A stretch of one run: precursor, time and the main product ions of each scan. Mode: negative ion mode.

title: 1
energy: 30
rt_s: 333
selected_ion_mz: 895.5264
mass_to_charge: [895.525, 851.493, 851.515, 851.444, 771.795, 584.384]
intensity: [100, 10, 6, 5, 4, 2]

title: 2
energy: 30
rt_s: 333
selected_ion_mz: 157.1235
mass_to_charge: [59.014]
intensity: [100]

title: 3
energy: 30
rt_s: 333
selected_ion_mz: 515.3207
mass_to_charge: [515.319, 471.276, 471.300, 485.331, 485.305, 315.203, 471.212, 191.050]
intensity: [100, 11, 11, 10, 10, 7, 6, 1]

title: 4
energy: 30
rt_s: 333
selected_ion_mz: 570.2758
mass_to_charge: [570.283, 526.265, 524.588]
intensity: [100, 72, 19]

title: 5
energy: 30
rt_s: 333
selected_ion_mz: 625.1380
mass_to_charge: [625.131, 299.016, 475.107, 281.007, 129.023, 589.192, 587.171, 226.990, 475.083, 113.023, 229.018]
intensity: [100, 10, 8, 7, 7, 6, 6, 6, 6, 5, 1]

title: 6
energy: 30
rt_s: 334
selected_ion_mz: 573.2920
mass_to_charge: [529.323, 485.330, 555.264, 441.238, 529.277, 494.204, 485.294, 397.211, 380.177, 193.099, 167.082, 555.292, 538.272]
intensity: [100, 79, 53, 38, 28, 27, 26, 24, 23, 19, 8, 7, 7]

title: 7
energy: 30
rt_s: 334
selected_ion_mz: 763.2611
mass_to_charge: [175.071, 701.057, 745.088, 609.148, 131.049, 175.020, 588.216, 109.079, 156.992, 235.072]
intensity: [100, 11, 8, 6, 5, 5, 4, 3, 3, 3]

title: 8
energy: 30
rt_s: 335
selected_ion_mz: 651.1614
mass_to_charge: [61.989, 587.185, 588.796, 561.212]
intensity: [100, 52, 16, 16]

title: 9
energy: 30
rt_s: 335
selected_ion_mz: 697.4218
mass_to_charge: [697.425, 667.421]
intensity: [100, 7]

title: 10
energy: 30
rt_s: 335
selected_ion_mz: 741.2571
mass_to_charge: [587.174, 536.891, 741.261]
intensity: [100, 10, 9]

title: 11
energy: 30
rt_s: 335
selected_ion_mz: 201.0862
mass_to_charge: [59.014, 100.975, 95.063]
intensity: [100, 3, 2]

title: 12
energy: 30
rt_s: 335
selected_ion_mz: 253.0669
mass_to_charge: [59.011, 153.067, 41.999, 109.081]
intensity: [100, 97, 51, 41]

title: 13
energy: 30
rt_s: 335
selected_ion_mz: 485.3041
mass_to_charge: [485.305, 468.277, 145.099, 441.338]
intensity: [100, 7, 6, 5]

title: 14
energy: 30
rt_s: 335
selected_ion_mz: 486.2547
mass_to_charge: [442.306, 451.217, 451.231, 442.278, 145.096]
intensity: [100, 51, 51, 33, 29]

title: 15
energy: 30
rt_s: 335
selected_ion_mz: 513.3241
mass_to_charge: [513.326, 109.078]
intensity: [100, 15]

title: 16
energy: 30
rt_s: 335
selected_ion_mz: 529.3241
mass_to_charge: [485.306, 529.324, 499.324]
intensity: [100, 28, 27]

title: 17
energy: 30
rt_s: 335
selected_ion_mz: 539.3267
mass_to_charge: [539.324, 228.171, 382.251]
intensity: [100, 11, 4]

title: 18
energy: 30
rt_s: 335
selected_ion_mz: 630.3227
mass_to_charge: [630.373, 630.307]
intensity: [100, 77]

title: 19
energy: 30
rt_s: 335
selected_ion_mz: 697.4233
mass_to_charge: [697.423, 670.360]
intensity: [100, 9]

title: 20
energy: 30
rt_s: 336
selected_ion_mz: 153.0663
mass_to_charge: [68.052]
intensity: [100]

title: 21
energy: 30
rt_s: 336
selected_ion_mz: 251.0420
mass_to_charge: [109.076]
intensity: [100]

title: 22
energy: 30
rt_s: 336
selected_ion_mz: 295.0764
mass_to_charge: [145.047]
intensity: [100]

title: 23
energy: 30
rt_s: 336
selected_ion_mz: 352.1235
mass_to_charge: [142.052]
intensity: [100]

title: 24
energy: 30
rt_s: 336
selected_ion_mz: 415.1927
mass_to_charge: [415.193, 153.065, 61.989, 398.162, 209.024, 130.062, 301.158, 197.081, 59.015]
intensity: [100, 65, 56, 49, 44, 42, 21, 17, 5]

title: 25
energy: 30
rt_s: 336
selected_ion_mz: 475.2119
mass_to_charge: [475.215, 383.218, 173.098]
intensity: [100, 20, 7]

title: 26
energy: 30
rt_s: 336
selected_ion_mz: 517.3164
mass_to_charge: [517.317, 473.298, 473.328]
intensity: [100, 27, 27]

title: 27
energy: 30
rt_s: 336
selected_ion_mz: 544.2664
mass_to_charge: [544.270, 500.265, 500.239]
intensity: [100, 73, 38]

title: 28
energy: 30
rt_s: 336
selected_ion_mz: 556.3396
mass_to_charge: [556.346, 556.287]
intensity: [100, 71]

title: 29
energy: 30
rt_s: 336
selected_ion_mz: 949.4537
mass_to_charge: [949.444, 949.493]
intensity: [100, 71]

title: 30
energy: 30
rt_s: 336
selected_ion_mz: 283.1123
mass_to_charge: [88.041, 130.060, 112.052, 59.013, 105.017, 82.974]
intensity: [100, 8, 5, 3, 3, 2]

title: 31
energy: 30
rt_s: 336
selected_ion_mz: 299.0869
mass_to_charge: [88.040, 130.062, 112.051, 59.014]
intensity: [100, 8, 5, 3]

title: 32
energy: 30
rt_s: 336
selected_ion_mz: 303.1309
mass_to_charge: [152.988, 101.079, 74.023, 145.064, 88.037]
intensity: [100, 46, 30, 28, 22]

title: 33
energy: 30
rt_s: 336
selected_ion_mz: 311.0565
mass_to_charge: [284.093, 171.032]
intensity: [100, 31]

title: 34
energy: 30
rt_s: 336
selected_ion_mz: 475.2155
mass_to_charge: [445.192]
intensity: [100]

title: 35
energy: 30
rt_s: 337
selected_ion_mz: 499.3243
mass_to_charge: [499.323, 145.095, 257.165]
intensity: [100, 7, 3]

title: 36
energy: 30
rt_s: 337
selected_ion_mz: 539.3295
mass_to_charge: [539.326, 515.323, 228.164, 228.188, 382.242, 212.050, 136.050]
intensity: [100, 15, 10, 5, 4, 4, 3]

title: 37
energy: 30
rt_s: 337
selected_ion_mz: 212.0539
mass_to_charge: [88.040, 168.010, 119.040, 83.006, 57.976]
intensity: [100, 83, 58, 49, 24]

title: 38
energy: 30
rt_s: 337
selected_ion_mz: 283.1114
mass_to_charge: [88.040, 130.062, 112.052]
intensity: [100, 8, 5]

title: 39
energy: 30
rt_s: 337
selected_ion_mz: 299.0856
mass_to_charge: [88.040, 130.061, 59.017]
intensity: [100, 10, 2]

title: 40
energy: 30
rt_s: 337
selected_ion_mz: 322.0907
mass_to_charge: [88.039, 130.060]
intensity: [100, 66]

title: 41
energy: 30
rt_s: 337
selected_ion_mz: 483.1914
mass_to_charge: [142.050, 130.061, 149.043, 88.042, 191.055]
intensity: [100, 33, 32, 26, 11]

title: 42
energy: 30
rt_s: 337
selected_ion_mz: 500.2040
mass_to_charge: [385.207, 385.178]
intensity: [100, 25]

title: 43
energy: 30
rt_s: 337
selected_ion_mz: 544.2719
mass_to_charge: [500.241, 544.266, 500.321, 88.038, 130.066]
intensity: [100, 70, 44, 28, 11]

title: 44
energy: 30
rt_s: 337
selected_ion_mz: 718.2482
mass_to_charge: [587.183, 130.060, 88.040]
intensity: [100, 11, 6]

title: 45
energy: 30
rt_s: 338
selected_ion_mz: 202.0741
mass_to_charge: [59.013, 158.045, 60.017]
intensity: [100, 11, 5]

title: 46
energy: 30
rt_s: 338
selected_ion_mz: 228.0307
mass_to_charge: [88.040]
intensity: [100]

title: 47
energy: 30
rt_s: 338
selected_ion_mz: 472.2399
mass_to_charge: [196.070, 442.230, 309.148, 442.266, 437.198, 128.038]
intensity: [100, 56, 47, 38, 37, 10]

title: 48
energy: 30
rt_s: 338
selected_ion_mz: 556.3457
mass_to_charge: [556.341, 515.320]
intensity: [100, 8]

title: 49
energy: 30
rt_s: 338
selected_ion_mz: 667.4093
mass_to_charge: [667.418, 667.360]
intensity: [100, 4]

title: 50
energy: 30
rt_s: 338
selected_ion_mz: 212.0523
mass_to_charge: [141.004, 57.975, 88.038, 86.025]
intensity: [100, 96, 69, 59]

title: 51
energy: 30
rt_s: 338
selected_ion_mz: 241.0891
mass_to_charge: [98.992]
intensity: [100]

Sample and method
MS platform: ABI Sciex 6600 TripleTOF
Run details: run type: pooled QC; method: HILIC, negative mode; chromatography: HILIC; ACQUITY UPLC BEH Amide (100 x 2.1mm,1.7um); sample source: holobiont; material: Holobiont
Title: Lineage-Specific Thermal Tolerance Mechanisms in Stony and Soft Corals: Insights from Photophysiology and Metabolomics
